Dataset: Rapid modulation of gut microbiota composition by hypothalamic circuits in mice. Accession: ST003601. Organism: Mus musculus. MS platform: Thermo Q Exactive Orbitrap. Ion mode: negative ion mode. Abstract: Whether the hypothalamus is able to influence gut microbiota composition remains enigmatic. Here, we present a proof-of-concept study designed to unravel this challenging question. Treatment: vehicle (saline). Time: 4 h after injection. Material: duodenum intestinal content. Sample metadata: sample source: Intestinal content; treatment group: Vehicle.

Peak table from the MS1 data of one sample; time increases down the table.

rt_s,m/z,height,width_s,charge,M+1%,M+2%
1337,248.8872,4.4e4,138,-,-,-
1337,255.9218,3.9e4,35,-,-,-
1337,142.9973,3.0e4,29,-,-,-
1340,115.0414,7.0e4,176,-,-,-
1340,243.0626,5.7e4,61,-,-,-
1340,235.9265,5.3e4,61,-,-,-
1340,327.0951,3.3e4,35,-,-,-
1343,170.8343,1.3e5,42,-,-,-
1343,182.9984,8.7e4,13,-,-,-
1343,124.8923,6.6e4,186,-,-,-
1343,216.8845,4.9e4,16,-,-,-
1343,115.0162,4.4e4,74,-,-,-
1343,135.9221,3.9e4,61,-,-,-
1343,169.0630,3.5e4,42,-,-,-
1343,172.9424,3.0e4,35,-,-,-
1346,258.9156,1.4e5,151,-,-,-
1346,168.8373,1.0e5,45,-,-,-
1346,172.8311,9.6e4,26,-,-,-
1346,254.0154,4.5e4,16,-,-,-
1346,400.2792,4.2e4,83,-,-,-
1346,174.8297,3.1e4,26,-,-,-
1350,197.8529,8.3e4,45,-,-,-
1350,275.9059,7.3e4,80,-,-,-
1350,226.9097,4.2e4,71,-,-,-
1350,136.9111,3.8e4,42,-,-,-
1350,173.0100,3.7e4,96,-,-,-
1350,199.8503,3.5e4,35,-,-,-
1350,213.1251,3.4e4,38,-,-,-
1353,195.8559,6.7e4,42,-,-,-
1353,256.9362,3.4e4,13,-,-,-
1353,172.0989,2.6e4,22,-,-,-
1356,90.9812,4.7e5,22,-,-,-
1356,102.9497,3.9e4,26,-,-,-
1356,221.9033,3.2e4,42,-,-,-
1359,91.0267,2.4e5,16,-,-,-
1359,199.8876,5.9e4,151,-,-,-
1359,183.8493,5.9e4,116,-,-,-
1359,128.8793,3.5e4,58,-,-,-
1359,144.0467,2.6e4,19,-,-,-
1362,68.9958,2.8e5,13,-,-,-
1362,146.9398,2.2e5,417,-,-,-
1362,188.9501,7.6e4,109,-,-,-
1362,137.0256,6.3e4,311,-,-,-
1362,195.9066,4.6e4,26,-,-,-
1362,179.0575,4.4e4,26,-,-,-
1362,217.8779,4.2e4,67,-,-,-
1362,209.9197,2.9e4,42,-,-,-
1366,224.9999,7.1e4,90,-,-,-
1366,239.9041,6.4e4,96,-,-,-
1366,142.9829,5.4e4,102,-,-,-
1366,159.9663,5.1e4,186,-,-,-
1366,116.9085,4.6e4,51,-,-,-
1366,238.9320,4.4e4,183,-,-,-
1366,84.9437,4.3e4,70,-,-,-
1366,216.8847,3.9e4,38,-,-,-
1369,62.9853,4.2e4,122,-,-,-
1369,343.8942,3.8e4,42,-,-,-
1369,255.9219,2.9e4,22,-,-,-
1372,178.9214,6.2e4,106,-,-,-
1372,82.9466,6.1e4,99,-,-,-
1375,90.9813,4.5e5,32,-,-,-
1375,157.0129,3.7e5,337,-,-,-
1375,178.9783,5.2e4,183,-,-,-
1375,94.9726,5.1e4,141,-,-,-
1375,159.0674,4.7e4,83,-,-,-
1375,214.9541,4.1e4,64,-,-,-
1375,255.2326,3.3e4,29,-,-,-
1378,91.0182,8.1e4,29,-,-,-
1382,187.0984,7.8e4,38,-,-,-
1382,125.0257,7.2e4,135,-,-,-
1382,140.0366,5.3e4,35,-,-,-
1382,113.0006,5.1e4,148,-,-,-
1382,141.0318,4.3e4,58,-,-,-
1382,282.9406,2.7e4,19,-,-,-
1385,90.9800,2.5e5,16,-,-,-
1385,326.9037,7.0e4,173,-,-,-
1385,259.8160,5.5e4,157,-,-,-
1385,232.9316,2.8e4,26,-,-,-
1388,197.9638,1.7e5,420,-,-,-
1388,199.8056,5.4e4,29,-,-,-
1388,96.0100,5.1e4,32,-,-,-
1388,453.3050,5.1e4,170,-,-,-
1388,74.0249,4.9e4,64,-,-,-
1388,216.8849,3.9e4,26,-,-,-
1388,114.9911,3.8e4,19,-,-,-
1388,131.0476,3.8e4,26,-,-,-
1388,206.9223,3.5e4,74,-,-,-
1391,195.8117,9.2e4,32,-,-,-
1394,248.9219,1.4e5,70,-,-,-
1394,292.9866,5.1e4,67,-,-,-
1394,173.9664,4.5e4,67,-,-,-
1394,159.9874,2.8e4,35,-,-,-
1394,195.9065,2.2e4,19,-,-,-
1398,180.9740,1.9e5,394,-,-,-
1398,179.9037,3.1e4,45,-,-,-
1398,210.9323,2.8e4,19,-,-,-
1401,265.8770,3.8e4,38,-,-,-
1404,88.9886,6.5e4,183,-,-,-
1404,137.0369,5.3e4,26,-,-,-
1404,142.9974,5.1e4,26,-,-,-
